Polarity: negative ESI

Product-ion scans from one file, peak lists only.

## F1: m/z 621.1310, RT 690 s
{"peakList": {"391.2848": 29,"445.3682": 59,"471.3477": 92,"489.3576": 999,"489.3922": 47}}

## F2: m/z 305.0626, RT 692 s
{"peakList": {"89.0156": 77,"103.0035": 92,"121.0292": 136,"204.1610": 75,"233.0583": 895,"277.0486": 594,"277.1424": 262,"277.1552": 999,"277.2170": 648}}

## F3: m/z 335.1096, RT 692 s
{"peakList": {"214.9142": 294,"232.9246": 79,"268.9246": 70,"286.9345": 52,"304.9460": 999}}

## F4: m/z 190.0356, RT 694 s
{"peakList": {"96.0203": 625,"111.0311": 60,"112.0151": 22,"139.0261": 999,"182.0319": 175}}

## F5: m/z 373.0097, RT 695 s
{"peakList": {"100.0039": 844,"149.0607": 307,"175.0399": 42,"250.0719": 999,"330.0287": 161}}

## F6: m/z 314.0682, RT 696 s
{"peakList": {"124.0073": 221,"232.9246": 999}}

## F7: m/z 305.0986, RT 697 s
{"peakList": {"99.0086": 53,"135.0298": 106,"160.0298": 100,"278.0564": 999}}

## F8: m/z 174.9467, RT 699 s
{"peakList": {"81.0346": 27,"82.0379": 24,"124.0151": 34,"125.0185": 111,"151.0513": 189,"153.0067": 36,"168.0179": 123,"168.0244": 534,"168.0778": 999}}

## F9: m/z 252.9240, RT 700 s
{"peakList": {"130.0701": 26,"146.1015": 36,"172.0807": 79,"198.0603": 59,"215.9134": 185,"216.0708": 525,"216.9106": 38,"233.9241": 999,"234.9209": 204}}

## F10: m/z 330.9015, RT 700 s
{"peakList": {"129.0557": 999,"297.1530": 104,"297.2071": 30,"297.2432": 55,"314.8733": 85}}

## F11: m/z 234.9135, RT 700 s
{"peakList": {"100.0403": 36,"101.0436": 34,"129.0668": 36,"130.0701": 57,"156.0494": 33,"172.0808": 107,"198.0602": 127,"215.9938": 296,"216.0131": 229,"216.0708": 999}}

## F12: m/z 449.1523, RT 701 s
{"peakList": {"78.9590": 174,"89.0244": 77,"113.0243": 35,"124.0073": 999,"125.0067": 33,"125.0106": 119,"161.0452": 20,"179.0559": 124,"215.0333": 64,"276.8774": 21,"294.8886": 45,"316.8705": 53,"341.1091": 345,"377.0855": 114,"377.2290": 104,"394.8477": 107}}

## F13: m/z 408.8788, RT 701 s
{"peakList": {"269.9906": 89,"305.0067": 57,"325.0329": 34,"351.0124": 999,"352.0156": 25}}

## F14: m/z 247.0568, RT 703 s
{"peakList": {"79.9573": 78,"80.9651": 39,"146.0248": 24,"148.0404": 332,"227.9972": 999}}

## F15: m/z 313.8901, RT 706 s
{"peakList": {"131.0826": 999,"285.1544": 92}}

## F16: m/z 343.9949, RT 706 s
{"peakList": {"94.1160": 104,"94.9875": 105,"102.9893": 114,"107.8835": 111,"135.0300": 999,"136.0331": 578,"148.1559": 114,"171.2038": 107,"177.1578": 111,"204.2481": 106,"212.9336": 104,"285.3485": 124}}

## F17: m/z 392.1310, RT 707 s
{"peakList": {"103.9202": 51,"104.9279": 22,"158.9623": 89,"167.9626": 22,"212.0253": 26,"227.9838": 119,"245.9942": 62,"256.0150": 406,"271.9733": 38,"274.0255": 50,"300.0049": 999,"343.9948": 770}}

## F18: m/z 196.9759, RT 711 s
{"peakList": {"93.9598": 43,"99.9257": 331,"103.0400": 999,"115.9205": 74,"117.9189": 74,"141.8679": 481,"143.9713": 87,"144.0454": 488,"144.1028": 153,"159.8786": 85,"187.8613": 68,"187.9602": 153,"187.9674": 54,"187.9785": 342,"188.0176": 468,"188.0352": 149,"188.0466": 47,"188.0716": 50,"188.0830": 140,"188.0926": 874,"188.9701": 38,"189.0304": 893}}

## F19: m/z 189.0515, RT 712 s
{"peakList": {"137.1101": 999,"181.1000": 142}}

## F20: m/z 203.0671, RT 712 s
{"peakList": {"85.0295": 20,"191.0561": 999,"192.0594": 27}}

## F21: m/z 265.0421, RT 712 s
{"peakList": {"79.9573": 91,"82.0297": 34,"90.0348": 121,"116.0504": 33,"117.0458": 46,"118.0297": 768,"126.0195": 33,"132.0454": 28,"134.0246": 152,"159.0562": 29,"160.0403": 347,"185.9991": 220,"187.0511": 159,"217.9886": 27,"248.9730": 999,"249.0518": 76,"249.0846": 94,"249.0961": 230}}

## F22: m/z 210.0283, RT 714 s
{"peakList": {"115.0400": 215,"154.0496": 42,"169.0730": 53,"197.0680": 999}}

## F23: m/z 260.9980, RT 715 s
{"peakList": {"88.0403": 25,"118.0509": 999}}

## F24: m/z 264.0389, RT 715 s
{"peakList": {"150.0172": 96,"167.0438": 999}}

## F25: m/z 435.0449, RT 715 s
{"peakList": {"168.0777": 999,"359.1448": 88}}

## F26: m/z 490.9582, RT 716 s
{"peakList": {"141.0169": 418,"156.0278": 999,"238.0308": 32}}

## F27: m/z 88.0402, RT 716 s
{"peakList": {"88.0403": 999}}

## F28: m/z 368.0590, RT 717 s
{"peakList": {"92.9280": 319,"94.9250": 176,"106.0662": 208,"132.0456": 20,"150.0561": 235,"150.8866": 120,"152.8837": 85,"194.0459": 140,"208.8454": 51,"210.8422": 95,"212.1081": 64,"221.1084": 120,"224.0956": 25,"239.1190": 999,"268.8010": 121,"283.1089": 281,"327.0988": 252,"327.1794": 81}}

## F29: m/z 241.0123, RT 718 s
{"peakList": {"146.9396": 96,"150.9344": 35,"221.1294": 999,"221.1541": 34}}

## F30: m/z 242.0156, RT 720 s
{"peakList": {"96.9600": 302,"224.0617": 999,"225.0597": 68,"225.0691": 114}}

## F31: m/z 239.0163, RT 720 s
{"peakList": {"75.0275": 48,"139.0877": 57,"140.0909": 270,"143.0460": 24,"171.0774": 249,"172.0808": 999,"183.0774": 75,"184.0808": 768,"218.0180": 25,"218.0688": 547}}

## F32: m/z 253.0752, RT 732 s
{"peakList": {"77.0285": 25,"104.0353": 972,"108.0423": 999,"153.0281": 37,"235.0668": 215}}

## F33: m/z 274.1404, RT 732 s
{"peakList": {"80.9167": 127,"96.9600": 33,"255.1596": 43,"255.2328": 999,"256.0309": 24,"256.1320": 535,"256.2357": 43}}

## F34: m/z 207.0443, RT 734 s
{"peakList": {"93.0345": 118,"148.0403": 27,"150.0560": 999,"194.0458": 688,"194.9059": 21}}

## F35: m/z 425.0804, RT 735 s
{"peakList": {"139.0194": 725,"271.0615": 999,"352.8575": 30,"370.8690": 487}}

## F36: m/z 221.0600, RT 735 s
{"peakList": {"209.0819": 999,"209.1181": 30}}

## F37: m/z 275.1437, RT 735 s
{"peakList": {"77.9655": 25,"131.0825": 785,"132.0858": 999,"155.9469": 136,"156.0778": 43,"157.0813": 100,"173.1045": 187,"173.9577": 35,"174.1076": 514,"174.9885": 23,"255.9060": 509,"256.2361": 524}}

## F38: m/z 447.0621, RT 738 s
{"peakList": {"108.0818": 33,"120.0818": 162,"134.0612": 45,"136.0768": 136,"148.0768": 573,"152.0717": 213,"180.0667": 999,"241.1345": 43,"255.1138": 106,"267.1138": 43,"273.1245": 49,"283.1088": 64,"283.1450": 41,"299.1403": 38,"309.1245": 118,"317.1507": 104,"327.1351": 182,"337.1197": 46,"345.1457": 146,"355.1301": 130,"372.8661": 186,"373.1414": 52}}

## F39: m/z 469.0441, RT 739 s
{"peakList": {"141.0169": 999,"142.0202": 198,"143.0210": 538,"223.0197": 29,"225.0243": 34}}

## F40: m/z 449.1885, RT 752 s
{"peakList": {"167.0209": 999,"211.0011": 280,"232.0083": 67,"253.9904": 178,"283.0296": 70,"336.0072": 163,"379.0127": 66}}

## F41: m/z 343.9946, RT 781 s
{"peakList": {"99.0562": 22,"100.0038": 27,"114.9858": 24,"132.0125": 57,"134.0280": 212,"143.0461": 306,"175.0181": 884,"177.0338": 999,"310.0532": 62}}

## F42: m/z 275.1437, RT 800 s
{"peakList": {"75.0281": 22,"96.9598": 95,"256.1320": 674,"256.1632": 28,"256.2360": 999}}

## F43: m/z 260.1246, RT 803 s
{"peakList": {"99.9256": 27,"111.0200": 22,"132.0123": 30,"140.0352": 41,"141.0386": 76,"153.0305": 573,"154.0337": 999,"173.9623": 35,"183.0410": 57,"184.0444": 170,"244.0656": 279}}

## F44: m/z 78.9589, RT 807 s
{"peakList": {"78.9188": 79,"78.9590": 999}}

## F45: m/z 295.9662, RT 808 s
{"peakList": {"114.9339": 57,"120.0124": 999,"140.0539": 374,"150.0561": 51,"184.0436": 799,"270.8881": 34,"271.0754": 332}}

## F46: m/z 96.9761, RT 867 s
{"peakList": {"78.9590": 999}}

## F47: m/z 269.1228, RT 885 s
{"peakList": {"75.9513": 43,"77.0023": 45,"84.8778": 46,"88.1151": 52,"96.0089": 92,"139.9986": 74,"155.9469": 71,"157.9972": 42,"173.9569": 75,"197.9578": 999,"198.9541": 50,"215.9686": 251,"252.0269": 57}}

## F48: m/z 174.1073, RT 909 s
{"peakList": {"96.0202": 96,"97.0043": 69,"99.0814": 82,"108.0216": 175,"123.0815": 65,"124.0151": 442,"124.0264": 171,"125.0105": 95,"126.9049": 87,"152.0114": 211,"153.0066": 182,"166.8998": 113,"166.9079": 63,"167.0210": 818,"167.0350": 196,"167.0459": 97,"167.0564": 65,"167.0713": 281,"167.1076": 999,"167.8513": 60,"167.8775": 92,"168.0302": 123}}

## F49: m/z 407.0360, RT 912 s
{"peakList": {"104.0353": 999,"141.0169": 24,"186.0383": 95}}

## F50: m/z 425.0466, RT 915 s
{"peakList": {"143.0461": 198,"175.0182": 86,"177.0338": 972,"352.8570": 44,"353.0066": 74,"370.8689": 999}}

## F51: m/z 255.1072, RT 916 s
{"peakList": {"141.0168": 449,"161.0456": 75,"179.0560": 999}}

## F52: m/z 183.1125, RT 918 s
{"peakList": {"94.9805": 43,"131.0825": 61,"154.9474": 33,"156.9268": 459,"156.9440": 108,"157.0141": 43,"174.9373": 999,"175.0723": 40,"175.9366": 32}}

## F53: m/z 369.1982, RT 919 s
{"peakList": {"187.9877": 30,"214.0034": 181,"255.0300": 38,"257.0457": 33,"259.0605": 28,"267.0296": 86,"283.0247": 270,"285.0405": 81,"301.0354": 827,"311.0198": 907,"329.0304": 999}}

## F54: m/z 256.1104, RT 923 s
{"peakList": {"80.9651": 588,"86.9909": 42,"87.0086": 48,"96.9599": 204,"99.0086": 46,"123.0092": 29,"131.0171": 123,"156.9963": 109,"159.0120": 999,"177.1647": 43,"181.1596": 179,"195.1389": 47,"195.1753": 55,"223.0283": 40,"238.9687": 216,"239.0552": 37,"239.0674": 109,"239.0923": 200,"239.1185": 38,"239.1288": 111,"239.1650": 505,"239.2014": 31}}

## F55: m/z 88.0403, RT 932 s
{"peakList": {"87.0087": 9,"88.0403": 999}}

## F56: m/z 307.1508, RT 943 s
{"peakList": {"96.9601": 61,"280.1238": 26,"280.2366": 100,"281.1235": 999,"281.1756": 54,"281.2484": 179}}

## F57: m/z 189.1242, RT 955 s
{"peakList": {"108.0454": 22,"138.0561": 236,"140.0353": 58,"181.9918": 999,"182.0458": 140,"182.9951": 26}}

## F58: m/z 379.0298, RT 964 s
{"peakList": {"83.0501": 35,"122.0611": 56,"136.0768": 42,"148.0768": 51,"152.0716": 38,"155.1078": 51,"189.1034": 45,"190.0872": 155,"203.0826": 305,"206.9808": 56,"212.1080": 93,"231.1137": 302,"232.9249": 81,"240.0901": 80,"254.1061": 62,"255.1137": 999,"269.1293": 297,"287.0073": 147,"287.1402": 60,"313.1194": 110,"331.1300": 44,"331.1912": 599}}

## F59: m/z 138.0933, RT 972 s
{"peakList": {"75.0087": 471,"80.9651": 50,"133.0506": 999,"134.0538": 28}}

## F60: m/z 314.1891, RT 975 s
{"peakList": {"111.0199": 142,"232.9246": 999}}

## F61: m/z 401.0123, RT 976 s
{"peakList": {"88.0403": 21,"125.0355": 25,"157.0982": 78,"171.0775": 98,"185.0930": 33,"189.0880": 61,"198.1248": 54,"201.0880": 113,"214.1196": 45,"215.0674": 36,"224.1040": 54,"228.0989": 50,"229.0828": 39,"240.0989": 53,"242.1145": 119,"268.0936": 40,"272.0886": 33,"273.0726": 444,"286.1043": 281,"312.0837": 247,"330.0944": 999,"348.1049": 398}}

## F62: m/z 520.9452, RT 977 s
{"peakList": {"126.9049": 999,"216.0901": 29,"261.0959": 397}}

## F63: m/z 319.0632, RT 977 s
{"peakList": {"127.0012": 999,"141.0169": 450,"291.0408": 83}}
